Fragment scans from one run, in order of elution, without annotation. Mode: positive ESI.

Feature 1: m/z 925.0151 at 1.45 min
Abundant (over 30%) at m/z 922.0090, 923.0121.
Less abundant (5 to 30%) at m/z 789.9926.
Low abundance (up to 5%) at m/z 453.9500, 677.9785.

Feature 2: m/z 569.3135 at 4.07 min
Abundant (over 30%) at m/z 569.3135.

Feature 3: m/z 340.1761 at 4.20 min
Abundant (over 30%) at m/z 337.6772.

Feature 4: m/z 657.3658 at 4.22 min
Abundant (over 30%) at m/z 657.3665.

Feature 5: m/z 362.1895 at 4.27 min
Abundant (over 30%) at m/z 245.0688, 362.1872.
Less abundant (5 to 30%) at m/z 360.1790.

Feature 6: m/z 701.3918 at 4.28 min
Abundant (over 30%) at m/z 701.3924.

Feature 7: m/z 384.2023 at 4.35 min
Abundant (over 30%) at m/z 384.2014.
Less abundant (5 to 30%) at m/z 233.0654, 381.6945.

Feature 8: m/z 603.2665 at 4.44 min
Abundant (over 30%) at m/z 245.0674, 263.0777, 415.1609.
Less abundant (5 to 30%) at m/z 227.0577, 228.0653, 246.0717, 264.0790, 416.1652, 417.1662, 433.1620, 434.1733.

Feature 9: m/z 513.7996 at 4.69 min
Abundant (over 30%) at m/z 144.0745, 177.1083.

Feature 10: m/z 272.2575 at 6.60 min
Abundant (over 30%) at m/z 272.2571.
Less abundant (5 to 30%) at m/z 104.0716.

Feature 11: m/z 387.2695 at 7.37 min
Abundant (over 30%) at m/z 254.2455, 387.2704.
Less abundant (5 to 30%) at m/z 136.9219, 255.2492, 268.2624, 269.2658.
Low abundance (up to 5%) at m/z 154.9337, 270.2626.

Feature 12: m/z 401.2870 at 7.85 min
Abundant (over 30%) at m/z 296.2936, 401.2866.
Less abundant (5 to 30%) at m/z 297.2966.
Low abundance (up to 5%) at m/z 298.2985.

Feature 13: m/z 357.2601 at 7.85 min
Abundant (over 30%) at m/z 296.2930, 357.2600.
Less abundant (5 to 30%) at m/z 297.2950.
Low abundance (up to 5%) at m/z 239.2378, 298.2985.

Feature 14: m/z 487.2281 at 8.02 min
Abundant (over 30%) at m/z 487.2278.
Less abundant (5 to 30%) at m/z 142.9369, 239.1453, 367.2813, 368.2780, 383.1557, 401.1601, 407.2716, 419.1771, 437.1888.

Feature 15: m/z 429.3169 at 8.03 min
Abundant (over 30%) at m/z 429.3162.
Less abundant (5 to 30%) at m/z 307.2639, 323.3117.
Low abundance (up to 5%) at m/z 322.3051, 324.3070.

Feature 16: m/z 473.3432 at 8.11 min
Abundant (over 30%) at m/z 473.3429.
Less abundant (5 to 30%) at m/z 113.9654, 115.9644, 155.9963, 287.1669.

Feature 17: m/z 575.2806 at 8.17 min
Abundant (over 30%) at m/z 575.2786.
Less abundant (5 to 30%) at m/z 455.3323, 495.3170, 573.3973.

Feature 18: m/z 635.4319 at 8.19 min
Abundant (over 30%) at m/z 635.4329.
Low abundance (up to 5%) at m/z 339.1554.

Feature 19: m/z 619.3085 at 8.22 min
Abundant (over 30%) at m/z 619.3068.
Less abundant (5 to 30%) at m/z 499.3596.
Low abundance (up to 5%) at m/z 500.3590, 539.3488, 617.3765, 617.4235.

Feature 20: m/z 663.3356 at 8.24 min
Abundant (over 30%) at m/z 663.3352.
Less abundant (5 to 30%) at m/z 543.3839.
Low abundance (up to 5%) at m/z 544.3773, 562.4008, 563.4000, 661.3898.

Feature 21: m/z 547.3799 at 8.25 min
Abundant (over 30%) at m/z 547.3774.
Low abundance (up to 5%) at m/z 133.0859.

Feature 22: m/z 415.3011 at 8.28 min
Abundant (over 30%) at m/z 415.3007.
Less abundant (5 to 30%) at m/z 132.1019, 309.2758.
Low abundance (up to 5%) at m/z 114.0947, 150.1156, 282.2737, 283.2634, 310.2830, 311.2971.

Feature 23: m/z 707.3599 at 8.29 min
Abundant (over 30%) at m/z 707.3598.
Low abundance (up to 5%) at m/z 587.4157, 605.4146, 606.4285, 607.4261, 609.4331.

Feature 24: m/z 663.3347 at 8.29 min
Abundant (over 30%) at m/z 663.3336.
Low abundance (up to 5%) at m/z 133.0886, 543.3812.

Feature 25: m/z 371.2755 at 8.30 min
Abundant (over 30%) at m/z 283.2615.
Less abundant (5 to 30%) at m/z 284.2637, 310.3091, 371.2729.
Low abundance (up to 5%) at m/z 313.2735.

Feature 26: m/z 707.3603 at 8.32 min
Abundant (over 30%) at m/z 707.3560.
Less abundant (5 to 30%) at m/z 607.4240.
Low abundance (up to 5%) at m/z 606.4247.

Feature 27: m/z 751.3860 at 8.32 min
Abundant (over 30%) at m/z 751.3845.
Low abundance (up to 5%) at m/z 631.4403, 649.4480.

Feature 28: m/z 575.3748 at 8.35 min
Abundant (over 30%) at m/z 575.3728.

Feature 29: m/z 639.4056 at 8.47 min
Abundant (over 30%) at m/z 639.4056.

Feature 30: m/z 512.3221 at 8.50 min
Abundant (over 30%) at m/z 512.3215.
Less abundant (5 to 30%) at m/z 166.0916, 333.1915.

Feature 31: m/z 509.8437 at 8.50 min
Abundant (over 30%) at m/z 507.3269, 508.3296.
Less abundant (5 to 30%) at m/z 133.0865, 144.0752, 166.0906, 177.1120, 243.1233, 333.1860, 377.2079, 433.1866.

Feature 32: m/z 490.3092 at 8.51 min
Abundant (over 30%) at m/z 490.3099.
Less abundant (5 to 30%) at m/z 133.0898, 144.0777, 177.1107, 188.0997, 333.1906, 385.2560, 421.2419, 487.2991.

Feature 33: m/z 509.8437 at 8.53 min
Abundant (over 30%) at m/z 507.3275, 508.3311.
Low abundance (up to 5%) at m/z 133.0857, 171.0598, 433.1882.

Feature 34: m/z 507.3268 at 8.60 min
Abundant (over 30%) at m/z 507.3276.
Less abundant (5 to 30%) at m/z 309.2771.

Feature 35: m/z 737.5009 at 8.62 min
Abundant (over 30%) at m/z 737.5012.

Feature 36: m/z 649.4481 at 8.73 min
Abundant (over 30%) at m/z 649.4483.
Low abundance (up to 5%) at m/z 133.0857.

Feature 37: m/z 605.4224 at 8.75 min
Abundant (over 30%) at m/z 605.4237.

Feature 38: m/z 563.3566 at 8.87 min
Abundant (over 30%) at m/z 561.3948, 563.3554.
Less abundant (5 to 30%) at m/z 177.1115, 377.2129.
Low abundance (up to 5%) at m/z 133.0855, 144.0756, 166.0900, 188.1002, 289.1635, 560.8525.

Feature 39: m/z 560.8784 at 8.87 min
Abundant (over 30%) at m/z 133.0865, 144.0778, 166.0883, 177.1106, 188.1010, 377.2211.
Less abundant (5 to 30%) at m/z 221.1398.

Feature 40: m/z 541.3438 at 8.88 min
Abundant (over 30%) at m/z 541.3429.
Less abundant (5 to 30%) at m/z 133.0873, 144.0782, 215.1269, 283.2613, 333.1854, 377.2131, 538.8403.
Low abundance (up to 5%) at m/z 166.0900, 177.1106, 216.1274, 284.2644, 289.1649, 538.3307.

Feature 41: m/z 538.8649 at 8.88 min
Abundant (over 30%) at m/z 133.0868, 144.0770, 177.1122, 215.1271, 283.2595, 333.1869, 377.2143.
Less abundant (5 to 30%) at m/z 131.0734, 166.0893, 188.0988, 221.1343, 289.1620, 334.1941, 525.2958.

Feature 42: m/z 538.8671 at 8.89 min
Abundant (over 30%) at m/z 215.1266, 283.2621.
Less abundant (5 to 30%) at m/z 133.0864, 144.0780, 166.0909, 177.1123, 188.1027, 221.1399, 289.1643, 333.1841, 377.2084, 399.2735, 463.2357.
Low abundance (up to 5%) at m/z 419.2249.

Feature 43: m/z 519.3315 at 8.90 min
Abundant (over 30%) at m/z 519.3315.
Less abundant (5 to 30%) at m/z 133.0878, 144.0763, 177.1129, 377.2151, 517.3668.
Low abundance (up to 5%) at m/z 162.9905, 166.0896, 188.1028, 289.1612, 333.1868, 359.2079, 516.3242, 516.8278.

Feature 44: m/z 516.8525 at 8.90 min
Abundant (over 30%) at m/z 133.0857, 144.0753, 166.0911, 177.1111, 283.2626, 289.1612, 333.1863, 377.2128.
Less abundant (5 to 30%) at m/z 187.1316, 221.1373, 284.2579, 334.1946, 419.2214, 421.2352.

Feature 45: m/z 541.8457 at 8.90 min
Abundant (over 30%) at m/z 215.1271, 283.2621.
Less abundant (5 to 30%) at m/z 216.1307, 284.2652, 541.8456.
Low abundance (up to 5%) at m/z 125.0971.

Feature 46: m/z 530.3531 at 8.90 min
Abundant (over 30%) at m/z 225.0036, 283.2625, 311.2924.

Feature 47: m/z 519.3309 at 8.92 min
Abundant (over 30%) at m/z 519.3304.
Less abundant (5 to 30%) at m/z 144.0753, 333.1862, 517.3675.
Low abundance (up to 5%) at m/z 133.0857, 162.9869, 166.0900, 177.1117, 289.1578, 357.2135, 375.2036, 481.2574, 516.3257, 516.8275.

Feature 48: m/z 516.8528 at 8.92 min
Abundant (over 30%) at m/z 133.0848, 144.0778, 177.1108, 188.1036, 221.1411, 283.2592, 289.1566, 331.1713, 333.1906, 377.2112, 435.2154, 481.2470.
Less abundant (5 to 30%) at m/z 89.0618, 413.2801.

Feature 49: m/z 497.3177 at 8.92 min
Abundant (over 30%) at m/z 497.3167.
Less abundant (5 to 30%) at m/z 133.0863, 333.1870.
Low abundance (up to 5%) at m/z 144.0781, 166.0900, 177.1121, 289.1624, 331.1706, 375.1966, 377.2112, 378.2250, 419.2203, 481.2646, 494.8130.

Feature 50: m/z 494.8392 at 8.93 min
Abundant (over 30%) at m/z 102.0691, 133.0860, 144.0761, 155.0990, 177.1120, 289.1614, 333.1888.
Less abundant (5 to 30%) at m/z 146.0961, 166.0905, 221.1324, 290.1602, 377.2109, 419.2243, 481.2582.

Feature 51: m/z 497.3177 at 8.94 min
Abundant (over 30%) at m/z 497.3180.
Less abundant (5 to 30%) at m/z 133.0868, 144.0770, 333.1843.
Low abundance (up to 5%) at m/z 166.0886, 177.1118, 221.1366, 289.1618, 334.1906, 377.2148, 419.2175, 481.2600, 494.3087, 494.8185.

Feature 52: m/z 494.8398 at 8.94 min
Abundant (over 30%) at m/z 133.0858, 144.0763, 166.0884, 177.1104, 221.1368, 333.1856, 377.2146, 419.2184, 481.2577.
Less abundant (5 to 30%) at m/z 102.0678, 134.0897, 188.1015, 371.2271, 429.2822.

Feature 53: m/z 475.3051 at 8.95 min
Abundant (over 30%) at m/z 475.3036.
Less abundant (5 to 30%) at m/z 133.0870, 144.0749, 177.1094, 333.1842, 473.3421.
Low abundance (up to 5%) at m/z 134.0916, 178.1162, 289.1622, 311.2868, 377.2147, 419.2227, 472.2917, 472.8011.

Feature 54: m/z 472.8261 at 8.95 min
Abundant (over 30%) at m/z 133.0879, 144.0763, 166.0894, 177.1120, 221.1362, 289.1608, 333.1848, 377.2121, 421.2437, 437.2381, 463.2500.
Less abundant (5 to 30%) at m/z 102.0702, 277.0955, 331.1729.

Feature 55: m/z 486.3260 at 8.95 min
Abundant (over 30%) at m/z 133.0874, 177.1092, 289.1600, 311.2976, 377.2060.

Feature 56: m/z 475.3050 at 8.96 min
Abundant (over 30%) at m/z 475.3042.
Less abundant (5 to 30%) at m/z 133.0870, 144.0757, 289.1610, 333.1890, 473.3450.
Low abundance (up to 5%) at m/z 177.1121, 221.1364, 282.2768, 375.2183, 377.2097, 419.2132, 450.2800, 472.7878.

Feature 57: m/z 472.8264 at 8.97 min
Abundant (over 30%) at m/z 133.0874, 144.0751, 177.1105, 221.1347, 289.1593, 333.1866, 377.2168, 419.2259.
Less abundant (5 to 30%) at m/z 233.0641, 282.2773, 331.1725, 334.1834, 375.1948, 421.2380.

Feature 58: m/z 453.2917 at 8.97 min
Abundant (over 30%) at m/z 453.2900.
Less abundant (5 to 30%) at m/z 133.0869, 177.1088, 333.1885, 450.2756.
Low abundance (up to 5%) at m/z 144.0755, 289.1641, 375.2032, 377.2180, 437.2366, 450.7898.

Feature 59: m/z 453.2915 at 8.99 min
Abundant (over 30%) at m/z 453.2917.
Less abundant (5 to 30%) at m/z 133.0855, 450.2862.
Low abundance (up to 5%) at m/z 144.0793, 289.1577, 377.2136, 450.7867.

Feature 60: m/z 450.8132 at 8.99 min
Abundant (over 30%) at m/z 133.0865, 144.0761, 177.1094, 289.1573, 333.1823, 369.2933, 377.2202, 428.7703, 437.2327.
Less abundant (5 to 30%) at m/z 428.2603.

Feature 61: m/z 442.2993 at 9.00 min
Abundant (over 30%) at m/z 133.0890, 289.1630, 309.2781, 310.3056, 311.2906, 377.2165.

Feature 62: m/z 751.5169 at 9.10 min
Abundant (over 30%) at m/z 751.5158.

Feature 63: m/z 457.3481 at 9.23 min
Abundant (over 30%) at m/z 457.3474.
Less abundant (5 to 30%) at m/z 337.3057, 339.3246.
Low abundance (up to 5%) at m/z 400.3181.

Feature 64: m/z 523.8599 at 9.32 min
Abundant (over 30%) at m/z 133.0862, 144.0765, 177.1117.
Less abundant (5 to 30%) at m/z 117.0934, 166.0886, 199.1363, 283.2581, 289.1644, 327.1949, 333.1843, 419.2189, 457.3055.

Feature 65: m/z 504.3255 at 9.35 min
Abundant (over 30%) at m/z 504.3244.
Less abundant (5 to 30%) at m/z 144.0771, 177.1112, 501.3233, 501.3698, 502.3578.
Low abundance (up to 5%) at m/z 133.0862, 289.1543, 333.1814, 377.2106, 481.2576, 501.8123.

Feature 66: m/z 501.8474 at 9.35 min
Abundant (over 30%) at m/z 133.0878, 144.0764, 166.0874, 177.1117, 188.1001, 221.1391, 289.1618, 331.1703, 333.1856, 377.2129, 378.2282, 443.2881, 481.2518.

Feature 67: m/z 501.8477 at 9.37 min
Abundant (over 30%) at m/z 133.0864, 144.0768, 166.0889, 177.1111, 221.1374, 333.1880.
Less abundant (5 to 30%) at m/z 375.1974, 377.2108.

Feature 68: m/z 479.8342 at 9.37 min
Abundant (over 30%) at m/z 133.0870, 144.0762, 177.1116, 333.1860.
Less abundant (5 to 30%) at m/z 166.0867, 178.1148, 221.1405, 289.1610, 331.1707, 375.1986, 377.2117, 399.2722, 421.2430, 437.2358.

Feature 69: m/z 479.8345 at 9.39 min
Abundant (over 30%) at m/z 131.0689, 133.0865, 144.0769, 166.0877, 177.1128, 178.1181, 221.1414, 265.1616, 333.1846, 375.1914, 377.2100, 421.2242, 457.2892.

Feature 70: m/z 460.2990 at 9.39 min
Abundant (over 30%) at m/z 460.2986.
Less abundant (5 to 30%) at m/z 177.1154, 377.2167.
Low abundance (up to 5%) at m/z 133.0846, 144.0726.

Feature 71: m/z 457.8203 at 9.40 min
Abundant (over 30%) at m/z 133.0846, 144.0765, 166.0918, 177.1120, 188.1052, 289.1568, 333.1854, 377.2165, 419.2162, 437.2366.

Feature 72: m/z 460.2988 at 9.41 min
Abundant (over 30%) at m/z 460.2993.
Less abundant (5 to 30%) at m/z 133.0862, 144.0771, 177.1113, 289.1530, 326.3025, 377.2152.
Low abundance (up to 5%) at m/z 333.1871.

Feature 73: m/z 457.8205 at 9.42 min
Abundant (over 30%) at m/z 133.0887, 144.0761, 177.1120, 333.1815, 375.1971, 437.2359.

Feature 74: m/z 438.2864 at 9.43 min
Abundant (over 30%) at m/z 438.2848.
Less abundant (5 to 30%) at m/z 435.7808.

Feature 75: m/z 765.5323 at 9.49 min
Abundant (over 30%) at m/z 765.5327.

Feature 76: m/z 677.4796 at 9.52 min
Abundant (over 30%) at m/z 677.4802.

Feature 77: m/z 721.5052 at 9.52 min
Abundant (over 30%) at m/z 721.5051.

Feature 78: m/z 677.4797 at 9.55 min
Abundant (over 30%) at m/z 677.4797.

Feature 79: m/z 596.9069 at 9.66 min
Abundant (over 30%) at m/z 133.0847, 166.0886, 177.1100, 333.1871, 377.2132.

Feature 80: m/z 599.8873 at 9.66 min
Abundant (over 30%) at m/z 599.8860.
Less abundant (5 to 30%) at m/z 133.0839.

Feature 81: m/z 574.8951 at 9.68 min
Abundant (over 30%) at m/z 102.0708, 133.0874, 166.0889, 177.1136, 188.1027, 221.1389, 232.1318, 311.3030, 312.2983, 333.1896, 378.2091, 421.2339, 525.2878.

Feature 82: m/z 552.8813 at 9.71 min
Abundant (over 30%) at m/z 133.0871, 144.0757, 166.0919, 177.1109, 188.1040, 333.1857, 377.2110.
Less abundant (5 to 30%) at m/z 199.1273, 421.2343.

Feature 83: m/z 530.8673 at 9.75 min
Abundant (over 30%) at m/z 133.0853, 144.0765, 155.0990, 166.0887, 177.1116, 221.1386, 289.1611, 333.1911, 377.2091, 525.2930, 526.2925.

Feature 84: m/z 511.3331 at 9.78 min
Abundant (over 30%) at m/z 511.3321.
Less abundant (5 to 30%) at m/z 133.0876, 166.0881, 177.1119, 333.1861, 377.2133.
Low abundance (up to 5%) at m/z 144.0770, 397.2669, 421.2332.

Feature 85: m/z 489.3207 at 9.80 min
Abundant (over 30%) at m/z 489.3197.
Less abundant (5 to 30%) at m/z 133.0864, 144.0762, 166.0870, 177.1098, 289.1568, 333.1880, 334.1896, 481.2525, 487.3532.
Low abundance (up to 5%) at m/z 261.1273, 377.2157, 419.2251.

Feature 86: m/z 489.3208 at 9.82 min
Abundant (over 30%) at m/z 489.3193.
Less abundant (5 to 30%) at m/z 166.0889, 177.1111, 188.1027, 289.1627, 333.1824, 377.2141, 487.3627.
Low abundance (up to 5%) at m/z 133.0879, 221.1318.

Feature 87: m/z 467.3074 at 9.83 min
Abundant (over 30%) at m/z 467.3061.
Less abundant (5 to 30%) at m/z 133.0867, 144.0771, 177.1138, 289.1619, 333.1837, 377.2077.

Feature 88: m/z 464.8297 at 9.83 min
Abundant (over 30%) at m/z 133.0873, 144.0760, 166.0861, 177.1125, 289.1635, 333.1885, 437.2386.

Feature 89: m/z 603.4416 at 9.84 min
Abundant (over 30%) at m/z 603.4421.

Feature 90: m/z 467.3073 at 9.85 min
Abundant (over 30%) at m/z 467.3055.
Less abundant (5 to 30%) at m/z 133.0854, 144.0791, 177.1140, 464.3082, 464.8001.

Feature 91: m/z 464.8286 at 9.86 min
Abundant (over 30%) at m/z 166.0881, 375.1972.

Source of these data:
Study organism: Homo sapiens
Instrument: maXis
Preparation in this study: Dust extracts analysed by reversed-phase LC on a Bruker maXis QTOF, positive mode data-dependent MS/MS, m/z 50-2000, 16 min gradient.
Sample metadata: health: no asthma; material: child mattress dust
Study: Mattress Dust
Keywords: asthma
Accession: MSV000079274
